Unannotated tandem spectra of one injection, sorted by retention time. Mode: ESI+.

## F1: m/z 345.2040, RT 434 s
[63.0042, 1] [67.0543, 2] [81.0700, 2] [85.1018, 1] [86.0966, 2] [131.0861, 2] [229.0756, 3] [299.2297, 1] [309.2366, 2] [345.2031, 100]

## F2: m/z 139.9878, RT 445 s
[56.9653, 2] [57.9353, 18] [72.9374, 1] [74.0967, 2] [75.9454, 1] [98.9613, 10] [116.9719, 100] [117.9758, 1] [126.9671, 1] [139.9879, 5]

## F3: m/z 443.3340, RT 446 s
[86.0967, 8] [97.8624, 3] [124.9996, 3] [129.1089, 3] [184.0736, 23] [408.0872, 3] [443.3340, 100]

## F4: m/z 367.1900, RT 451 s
[116.9718, 34] [116.9845, 23] [131.0003, 13] [140.0001, 7] [143.0005, 7] [145.0162, 16] [155.0367, 4] [157.0159, 7] [158.9949, 28] [167.0363, 6]
[169.0526, 5] [170.9951, 12] [173.0108, 54] [174.9899, 55] [177.0056, 24] [181.0523, 15] [183.0679, 5] [185.0112, 13] [187.0268, 16] [189.0057, 63]
[191.0213, 12] [199.0264, 7] [203.0216, 12] [285.1355, 29] [303.1460, 100] [304.1503, 7] [321.1565, 47] [339.1673, 4]

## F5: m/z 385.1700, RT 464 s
[131.0004, 20] [140.9845, 38] [143.0004, 16] [155.0005, 11] [157.0162, 13] [167.0003, 11] [169.0156, 10] [170.9951, 26] [174.9901, 37] [177.0210, 15]
[183.0318, 11] [185.0105, 21] [186.9905, 16] [189.0057, 96] [191.0004, 18] [191.0365, 11] [195.0317, 11] [197.0108, 10] [199.0261, 10] [203.0213, 19]
[209.0112, 16] [211.0264, 29] [215.0195, 18] [215.0380, 10] [223.0266, 17] [237.0428, 12] [251.0575, 13] [385.1680, 100]

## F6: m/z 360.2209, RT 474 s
[67.0546, 3] [116.9669, 3] [117.9598, 3] [121.1004, 3] [136.8475, 3] [201.1005, 3] [227.1772, 3] [247.2412, 3] [319.1944, 100] [320.1989, 5]
[337.2044, 61] [337.2422, 3] [338.2079, 6]

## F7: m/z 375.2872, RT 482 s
[59.9208, 6] [62.8874, 6] [333.2404, 50] [334.1700, 8] [334.2434, 37] [335.1687, 34] [375.2882, 100]

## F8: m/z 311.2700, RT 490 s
[57.0706, 4] [69.0704, 7] [77.0953, 5] [81.0701, 7] [93.0701, 5] [95.0855, 13] [96.8550, 5] [104.0363, 5] [123.1176, 5] [142.9566, 5]
[159.1160, 9] [173.1322, 7] [201.1636, 11] [213.1641, 8] [215.1799, 10] [227.1801, 8] [234.2455, 6] [246.9773, 8] [254.1425, 6] [255.2105, 11]
[311.2727, 100]

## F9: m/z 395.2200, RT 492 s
[116.9720, 35] [116.9844, 30] [131.0001, 21] [140.0008, 10] [143.0004, 14] [145.0161, 21] [153.0210, 9] [156.9798, 9] [157.0161, 18] [158.9953, 47]
[167.0368, 15] [170.9953, 22] [173.0108, 68] [174.9901, 67] [177.0056, 40] [181.0520, 20] [185.0107, 24] [187.0265, 26] [189.0057, 74] [191.0212, 17]
[195.0678, 16] [199.0261, 19] [203.0215, 27] [209.0833, 16] [213.0415, 10] [313.1665, 58] [331.1778, 100] [349.1889, 43]

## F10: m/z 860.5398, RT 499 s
[71.0732, 5] [86.0967, 47] [102.0434, 4] [146.9821, 29] [184.0735, 100] [185.0773, 5] [196.9771, 4] [237.0500, 4] [306.7687, 4] [354.2687, 4]
[677.4761, 6]

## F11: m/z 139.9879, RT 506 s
[57.9353, 18] [74.0967, 6] [98.9613, 10] [116.9719, 100] [117.9758, 1] [126.9675, 1] [139.9879, 5]

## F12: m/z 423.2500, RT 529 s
[116.9720, 38] [116.9847, 27] [131.0001, 25] [140.0010, 9] [143.0002, 12] [145.0158, 33] [158.9953, 29] [167.0365, 18] [170.9947, 11] [173.0111, 63]
[174.9903, 86] [177.0061, 49] [181.0525, 28] [185.0107, 35] [187.0265, 25] [189.0060, 85] [191.0222, 9] [195.0681, 21] [199.0270, 18] [203.0215, 39]
[213.0421, 11] [223.0989, 8] [237.1145, 9] [341.1992, 74] [359.2099, 100] [360.2136, 21] [377.2209, 41] [395.2297, 7]

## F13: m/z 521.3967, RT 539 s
[96.0172, 6] [147.8909, 6] [371.1367, 6] [521.3995, 100]

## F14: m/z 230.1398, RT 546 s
[103.8577, 6] [148.0874, 14] [149.1060, 6] [230.1420, 100]

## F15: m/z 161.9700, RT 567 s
[55.0746, 84] [76.9536, 97] [78.1021, 100]

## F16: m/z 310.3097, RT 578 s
[52.9380, 3] [73.0804, 3] [142.9550, 15] [158.9693, 4] [160.9650, 6] [246.9767, 36] [264.9876, 15] [310.3094, 100]

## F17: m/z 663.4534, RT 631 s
[57.0704, 34] [66.9083, 5] [98.9608, 7] [279.7451, 7] [327.0800, 30] [383.1392, 55] [384.1511, 7] [439.2019, 82] [440.2028, 8] [495.2657, 100]
[496.2670, 21] [499.8929, 7] [551.3277, 66] [607.3964, 10]

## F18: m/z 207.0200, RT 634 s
[107.8522, 1] [115.9642, 100] [116.9717, 6] [133.9748, 20] [138.9801, 1] [156.9908, 5] [165.9912, 6] [184.0017, 12]

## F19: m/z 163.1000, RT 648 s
[66.8989, 5] [105.0337, 7] [122.0712, 10] [123.0790, 7] [163.0980, 100]

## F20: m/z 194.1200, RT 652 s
[58.0657, 12] [87.9776, 6] [135.0444, 61] [140.9348, 5] [149.0611, 6] [188.1374, 5] [194.1172, 100]

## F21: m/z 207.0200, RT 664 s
[84.9456, 1] [115.9642, 100] [116.9722, 4] [124.0863, 1] [133.9748, 24] [138.9801, 1] [156.9912, 4] [165.1143, 1] [165.9906, 8] [184.0020, 11]

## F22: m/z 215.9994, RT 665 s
[60.0870, 4] [87.9771, 100] [105.0239, 4] [115.9644, 5] [154.0032, 4] [173.9886, 49]

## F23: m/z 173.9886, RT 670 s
[87.9771, 94] [102.9944, 48] [118.9678, 100] [132.0809, 83]

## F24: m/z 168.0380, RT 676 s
[78.0968, 3] [78.1054, 2] [86.9412, 10] [102.9566, 3] [104.9520, 12] [117.9595, 100] [118.9675, 36] [122.9721, 3] [125.0821, 6] [126.0662, 4]
[126.0778, 5] [127.9679, 3] [135.9703, 23] [150.0661, 3] [150.9572, 3]

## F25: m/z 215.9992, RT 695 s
[87.9771, 100] [112.9896, 4] [113.0822, 4] [173.9886, 50] [186.8977, 4]

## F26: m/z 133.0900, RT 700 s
[64.9277, 35] [89.0021, 100] [89.0598, 45] [90.0009, 18] [98.0073, 36] [99.0064, 4] [101.0118, 3] [110.0608, 4] [117.9594, 22] [118.9674, 12]
[123.0462, 3] [123.9644, 38]

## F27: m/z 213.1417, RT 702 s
[129.0483, 24] [135.9081, 3] [145.0432, 27] [195.1315, 20] [197.1108, 4] [213.1417, 100]

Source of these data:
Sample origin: Mus musculus
MS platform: Q Exactive
Preparation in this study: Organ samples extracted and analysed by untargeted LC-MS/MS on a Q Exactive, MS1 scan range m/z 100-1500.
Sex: female
Material: heart
Data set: ABX 3D Mouse Plates 22-28
MassIVE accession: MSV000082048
